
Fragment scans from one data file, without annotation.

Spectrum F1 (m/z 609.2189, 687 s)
284.104:373 285.111:83 378.089:325 379.099:71 447.166:999 448.171:262 449.173:75
